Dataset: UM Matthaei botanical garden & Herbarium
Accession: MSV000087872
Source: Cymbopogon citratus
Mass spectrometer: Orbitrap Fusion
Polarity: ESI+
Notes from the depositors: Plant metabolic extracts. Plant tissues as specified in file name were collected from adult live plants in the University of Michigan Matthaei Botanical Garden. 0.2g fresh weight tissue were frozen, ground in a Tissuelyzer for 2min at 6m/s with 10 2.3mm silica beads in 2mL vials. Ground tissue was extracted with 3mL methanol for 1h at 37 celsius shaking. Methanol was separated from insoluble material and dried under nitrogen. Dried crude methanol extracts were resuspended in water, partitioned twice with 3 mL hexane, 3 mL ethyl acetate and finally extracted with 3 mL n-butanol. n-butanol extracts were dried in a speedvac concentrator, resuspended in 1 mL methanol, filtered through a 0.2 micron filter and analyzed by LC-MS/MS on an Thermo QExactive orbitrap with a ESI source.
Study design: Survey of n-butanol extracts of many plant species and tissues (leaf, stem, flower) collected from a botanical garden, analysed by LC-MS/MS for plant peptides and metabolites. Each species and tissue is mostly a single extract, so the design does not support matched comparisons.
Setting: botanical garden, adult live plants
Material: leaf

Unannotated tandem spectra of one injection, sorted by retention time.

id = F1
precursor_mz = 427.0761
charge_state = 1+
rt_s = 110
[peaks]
261.028/999
279.039/649
321.049/399
291.038/208
427.074/198
243.018/178
219.017/144
265.022/143
201.007/118
189.007/101
237.028/96
273.027/88
170.996/74
399.081/62
351.058/57
333.049/49
177.007/45
182.996/45

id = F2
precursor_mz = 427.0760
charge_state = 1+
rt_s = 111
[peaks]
261.028/999
279.039/494
321.050/366
427.075/215
291.038/202
265.023/154
219.017/128
243.017/112
201.006/106
170.996/98
351.059/94
273.027/89
189.007/85
336.357/59
158.996/58
381.069/47
237.028/46
399.080/39

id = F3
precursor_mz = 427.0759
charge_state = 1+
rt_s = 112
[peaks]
261.028/999
279.038/539
321.049/366
427.077/200
291.040/172
243.017/155
265.023/150
201.007/119
219.018/118
336.380/105
237.028/90
189.007/84
170.996/79
273.028/71
351.062/60
261.056/58
333.048/43
399.083/43

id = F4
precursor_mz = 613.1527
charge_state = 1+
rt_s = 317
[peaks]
613.154/999
467.095/982
347.051/384
449.082/303
365.063/262
363.049/178
336.280/147
336.244/95
511.124/88
336.332/63
281.805/62
310.294/56
88.993/53

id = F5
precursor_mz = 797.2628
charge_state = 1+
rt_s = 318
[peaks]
797.262/999
361.090/189
216.039/150
336.289/125
587.172/113
336.251/108
377.084/103
663.497/98
232.071/90
440.755/61
236.911/60
173.785/59
118.988/53
336.352/50

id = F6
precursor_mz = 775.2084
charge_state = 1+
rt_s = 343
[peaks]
329.065/999
331.081/414
336.364/108
179.071/79
329.102/63
479.135/54
472.167/49
241.053/45
99.920/43

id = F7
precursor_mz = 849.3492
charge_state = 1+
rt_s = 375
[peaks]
321.167/999
403.171/543
447.160/423
361.159/332
104.993/153
745.810/97
82.869/61
147.151/41
233.889/41

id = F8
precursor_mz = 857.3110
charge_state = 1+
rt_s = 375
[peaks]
397.153/999
355.143/613
441.144/194
327.112/107
369.119/104
373.154/96
274.862/86
232.838/81
181.937/80
191.024/75
267.090/74
186.833/73

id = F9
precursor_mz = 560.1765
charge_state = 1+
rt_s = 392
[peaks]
325.107/999
164.083/520
163.075/273
201.054/100
336.333/98
336.370/78
265.084/66
465.850/65
487.332/61
102.094/48
143.867/47
111.020/43
67.011/39

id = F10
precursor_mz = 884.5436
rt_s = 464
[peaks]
884.543/999
545.218/334
605.239/329
606.247/295
547.233/201
533.217/174
607.254/159
608.258/126
548.237/93
534.224/88
852.518/64
562.256/60
574.221/42
474.205/39
517.222/33
473.197/32
530.229/29
856.545/27

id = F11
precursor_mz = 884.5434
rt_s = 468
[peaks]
884.543/999
545.218/337
605.239/334
606.246/298
547.233/194
533.218/176
607.253/158
608.258/110
548.237/89
534.224/81
852.518/69
562.257/62
574.220/41
517.224/36
546.224/33
474.204/31
473.195/29
506.230/27

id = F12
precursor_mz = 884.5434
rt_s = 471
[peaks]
884.543/999
605.239/351
545.218/327
606.246/287
533.218/165
547.234/151
607.254/125
608.258/103
534.224/82
548.237/67
852.516/62
562.256/57
574.220/37
474.205/31
546.223/29
517.223/29
530.230/28
473.197/27

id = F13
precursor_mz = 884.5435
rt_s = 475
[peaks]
884.543/999
605.239/351
545.218/340
606.246/272
533.217/162
547.234/133
607.254/98
534.224/86
852.515/81
608.257/66
562.257/65
548.236/43
574.220/38
517.222/33
474.206/33
473.197/31
530.230/30
546.224/26

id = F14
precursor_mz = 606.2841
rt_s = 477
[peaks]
606.283/999
547.270/159
459.217/124
519.238/82
574.257/61
546.261/46
591.259/31
505.261/21
531.239/8
578.286/7
460.226/7
563.261/5

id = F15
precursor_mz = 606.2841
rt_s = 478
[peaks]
606.283/999
547.270/147
459.218/123
519.238/89
574.256/59
546.262/52
591.260/30
505.262/15
460.223/11
531.238/11
578.291/7
563.268/6
461.235/5

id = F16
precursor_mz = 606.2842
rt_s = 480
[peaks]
606.283/999
547.270/149
459.218/114
519.238/79
574.256/60
546.261/53
591.261/30
505.262/14
531.240/9
578.285/9
460.228/7
563.266/7

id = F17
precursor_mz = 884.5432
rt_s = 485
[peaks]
884.543/999
605.239/337
545.218/330
606.246/286
533.217/177
547.233/121
607.253/94
534.225/90
852.518/78
562.257/68
608.258/54
548.235/42
574.219/35
474.205/33
517.222/31
530.232/31
473.196/29
546.221/29

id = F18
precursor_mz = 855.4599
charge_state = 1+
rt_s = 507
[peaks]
855.459/999
577.235/837
599.220/805
282.979/327
300.989/213
595.248/209
313.275/138
335.258/127
317.178/118
617.228/75
264.970/73
341.021/60
201.007/54
335.190/49
618.263/47
359.032/38
747.209/38
562.473/29
